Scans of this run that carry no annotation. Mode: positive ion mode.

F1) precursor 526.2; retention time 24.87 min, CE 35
[164.8,732]|[165.9,817]|[182.0,1339]|[183.1,10000]|[184.1,5249]|[252.1,510]|[258.2,372]|[318.1,418]|[320.2,931]|[344.2,749]|[363.6,1152]|[374.1,883]|[386.1,631]|[390.1,506]|[406.9,831]|[408.3,1775]|[500.2,373]|[508.0,1946]|[512.3,555]

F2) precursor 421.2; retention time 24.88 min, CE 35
[137.0,679]|[164.9,1494]|[183.1,10000]

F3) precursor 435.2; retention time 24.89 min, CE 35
[137.0,793]|[146.9,615]|[165.0,1859]|[183.1,10000]|[375.0,375]|[417.2,984]

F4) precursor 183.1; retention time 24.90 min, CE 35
[137.0,363]|[138.1,1903]|[165.9,10000]

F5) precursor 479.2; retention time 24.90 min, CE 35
[136.9,305]|[147.0,316]|[165.0,1627]|[183.1,10000]|[331.2,316]

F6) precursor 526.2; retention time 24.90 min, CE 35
[157.0,509]|[165.1,1093]|[166.2,2157]|[182.1,5850]|[183.1,9385]|[184.0,10000]|[238.1,886]|[273.2,438]|[298.9,812]|[329.1,1133]|[347.2,367]|[348.3,312]|[364.1,937]|[380.2,1113]|[422.0,569]|[427.9,367]|[450.4,1171]|[465.9,489]|[482.3,1044]|[492.9,337]|[508.2,2786]

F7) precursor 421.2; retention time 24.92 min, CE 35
[137.1,824]|[165.0,1292]|[182.9,10000]

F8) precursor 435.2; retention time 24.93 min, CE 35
[137.0,459]|[146.9,497]|[165.0,1296]|[183.0,10000]|[207.1,431]|[417.2,844]

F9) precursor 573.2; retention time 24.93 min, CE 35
[165.0,1067]|[183.0,10000]|[345.2,629]

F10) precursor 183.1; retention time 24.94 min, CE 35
[138.1,2458]|[165.9,10000]

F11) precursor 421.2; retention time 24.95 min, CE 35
[137.1,685]|[165.0,1451]|[183.0,10000]

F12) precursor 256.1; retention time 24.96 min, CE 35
[115.1,316]|[130.1,1798]|[131.2,521]|[151.8,325]|[164.1,485]|[165.7,558]|[190.1,545]|[210.0,2123]|[212.1,337]|[214.3,1164]|[215.0,556]|[218.2,376]|[220.2,370]|[221.1,374]|[224.0,400]|[228.1,1948]|[238.1,7661]|[239.0,10000]|[247.2,692]

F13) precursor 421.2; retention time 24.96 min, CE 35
[137.1,757]|[138.1,533]|[147.9,349]|[165.1,988]|[166.0,1366]|[183.0,9756]|[184.1,10000]|[304.0,549]|[403.7,355]|[404.3,668]

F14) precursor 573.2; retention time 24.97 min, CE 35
[165.0,1288]|[183.0,10000]|[391.1,303]

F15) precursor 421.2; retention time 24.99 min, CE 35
[137.0,607]|[138.2,304]|[165.0,985]|[166.1,1119]|[183.0,10000]|[184.1,9224]|[304.0,522]|[404.2,401]

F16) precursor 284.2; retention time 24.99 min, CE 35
[93.7,694]|[95.0,1970]|[96.1,913]|[98.0,875]|[108.9,2505]|[116.1,1116]|[122.0,731]|[135.2,720]|[143.0,489]|[149.0,1757]|[151.0,760]|[153.0,820]|[163.1,475]|[164.7,898]|[166.9,1149]|[169.0,756]|[194.0,630]|[200.0,609]|[231.1,1567]|[237.8,2385]|[239.0,6084]|[242.1,2300]|[247.1,1036]|[248.5,5869]|[249.1,1768]|[255.7,581]|[257.0,805]|[263.0,574]|[265.4,2397]|[266.1,5537]|[267.1,1211]|[268.2,484]|[270.1,10000]|[275.0,720]|[277.9,787]|[278.6,626]

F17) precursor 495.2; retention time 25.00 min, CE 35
[151.1,10000]|[165.0,546]|[183.0,3896]|[312.0,477]|[312.9,4226]|[477.3,430]

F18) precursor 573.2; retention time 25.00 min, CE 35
[165.0,1257]|[182.5,624]|[183.1,10000]

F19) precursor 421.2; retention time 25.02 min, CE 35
[137.0,779]|[138.1,401]|[147.0,318]|[148.0,404]|[165.0,962]|[166.0,1737]|[183.0,9575]|[184.1,10000]|[404.2,357]

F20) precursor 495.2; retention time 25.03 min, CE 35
[151.0,10000]|[165.0,703]|[183.0,4036]|[312.4,1183]|[313.0,3970]|[377.0,319]|[477.1,509]

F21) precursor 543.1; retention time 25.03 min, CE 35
[233.0,703]|[309.0,1146]|[319.1,424]|[336.1,955]|[337.0,10000]|[412.1,1385]|[413.1,7065]|[525.2,1143]

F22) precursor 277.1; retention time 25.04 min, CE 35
[116.3,326]|[119.1,388]|[127.0,503]|[133.0,320]|[147.0,725]|[171.2,314]|[219.2,800]|[231.0,1644]|[232.2,398]|[235.1,10000]|[247.1,393]|[249.1,1178]|[259.1,4287]

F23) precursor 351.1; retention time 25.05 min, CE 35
[171.2,440]|[189.1,1503]|[245.2,1018]|[277.2,396]|[292.2,640]|[308.1,349]|[319.1,1266]|[333.1,10000]

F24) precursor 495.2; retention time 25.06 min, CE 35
[151.0,10000]|[165.0,579]|[183.1,2646]|[312.3,973]|[313.0,3684]|[477.2,898]

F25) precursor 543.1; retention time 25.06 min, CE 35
[233.1,547]|[309.2,1040]|[319.1,424]|[336.1,732]|[337.0,10000]|[412.0,960]|[413.0,8096]|[525.2,1216]

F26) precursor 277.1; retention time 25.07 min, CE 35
[97.2,353]|[123.1,337]|[129.0,338]|[147.0,740]|[171.0,365]|[176.9,1333]|[217.1,542]|[231.0,892]|[235.2,10000]|[245.2,345]|[249.0,931]|[259.0,6265]|[277.3,385]

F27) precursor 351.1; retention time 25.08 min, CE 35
[115.1,309]|[123.0,375]|[126.9,346]|[171.1,768]|[189.1,1826]|[202.9,329]|[232.9,471]|[291.2,336]|[292.3,638]|[293.1,444]|[307.3,407]|[315.1,783]|[319.2,2089]|[328.1,702]|[333.1,10000]

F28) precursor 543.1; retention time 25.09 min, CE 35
[233.0,665]|[309.0,1115]|[319.0,673]|[336.3,1565]|[337.1,10000]|[412.1,1190]|[413.1,7837]|[524.5,388]|[525.2,1027]

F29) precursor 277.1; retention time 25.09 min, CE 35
[119.1,485]|[143.2,302]|[147.1,487]|[160.9,404]|[177.0,820]|[231.0,2424]|[235.1,10000]|[241.1,369]|[249.2,1481]|[259.2,5420]

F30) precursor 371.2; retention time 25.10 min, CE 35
[133.1,10000]|[165.0,824]|[183.0,5898]|[209.1,518]|[255.2,358]|[325.1,537]|[327.2,520]|[353.1,975]

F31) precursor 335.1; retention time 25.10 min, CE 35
[173.0,10000]|[317.1,1411]

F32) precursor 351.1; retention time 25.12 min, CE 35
[109.0,304]|[122.8,395]|[171.2,347]|[187.0,845]|[188.2,432]|[189.1,1738]|[201.0,590]|[206.9,442]|[217.0,332]|[277.1,328]|[281.0,308]|[292.3,785]|[300.9,456]|[305.2,700]|[306.9,591]|[315.3,358]|[323.1,624]|[333.2,10000]|[336.0,410]|[351.0,340]

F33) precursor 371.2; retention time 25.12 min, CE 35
[133.0,10000]|[137.2,380]|[183.1,5640]|[203.0,1283]|[209.1,1028]|[215.3,684]|[223.0,323]|[239.1,573]|[241.1,383]|[265.1,363]|[270.9,566]|[327.3,442]|[353.1,1326]

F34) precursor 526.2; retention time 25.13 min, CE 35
[165.1,762]|[166.0,924]|[175.2,515]|[182.9,9565]|[184.1,10000]|[185.2,556]|[232.9,556]|[345.9,1006]|[362.3,718]|[364.2,598]|[375.6,1488]|[394.0,557]|[395.1,433]|[399.4,1360]|[406.0,1041]|[408.1,2449]|[420.1,680]|[427.9,964]|[431.1,1337]|[438.3,1414]|[481.1,1075]|[482.1,350]|[508.1,1506]

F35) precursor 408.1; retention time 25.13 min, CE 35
[211.1,10000]|[228.8,312]|[290.0,707]|[363.1,379]|[364.1,373]|[399.6,612]

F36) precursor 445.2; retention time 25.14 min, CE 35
[132.9,359]|[151.0,10000]|[312.9,4595]|[401.3,1401]|[427.2,753]|[429.2,523]

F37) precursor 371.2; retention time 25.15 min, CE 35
[133.1,10000]|[183.1,3074]|[203.0,963]|[208.9,1212]|[215.0,630]|[241.2,385]|[283.2,325]|[327.1,377]|[352.6,336]|[353.3,836]|[355.2,335]|[362.3,430]

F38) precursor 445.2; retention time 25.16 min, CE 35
[151.1,10000]|[312.5,1621]|[313.1,2715]|[401.1,921]|[427.1,555]

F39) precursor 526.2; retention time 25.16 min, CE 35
[166.0,1295]|[182.0,547]|[183.1,10000]|[184.2,5249]|[270.9,613]|[285.2,1179]|[287.8,1919]|[339.3,892]|[346.9,779]|[350.2,4272]|[363.0,1353]|[363.8,2410]|[392.1,1229]|[394.0,2661]|[396.3,607]|[412.2,836]|[472.7,606]|[490.1,892]|[496.3,723]|[507.8,4106]

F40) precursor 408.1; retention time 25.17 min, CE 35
[211.0,10000]|[228.8,371]|[289.8,511]|[363.1,304]

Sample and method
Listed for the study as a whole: Petroselinum crispum, blank sample
MS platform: LTQ-FT (Thermo Fisher Scientific)
Sample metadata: cultivar: Paramount; tissue: shoot; organism: Petroselinum crispum; treatment: greenhouse grown, 15N labeled
Data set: LC-MS analysis of parsley
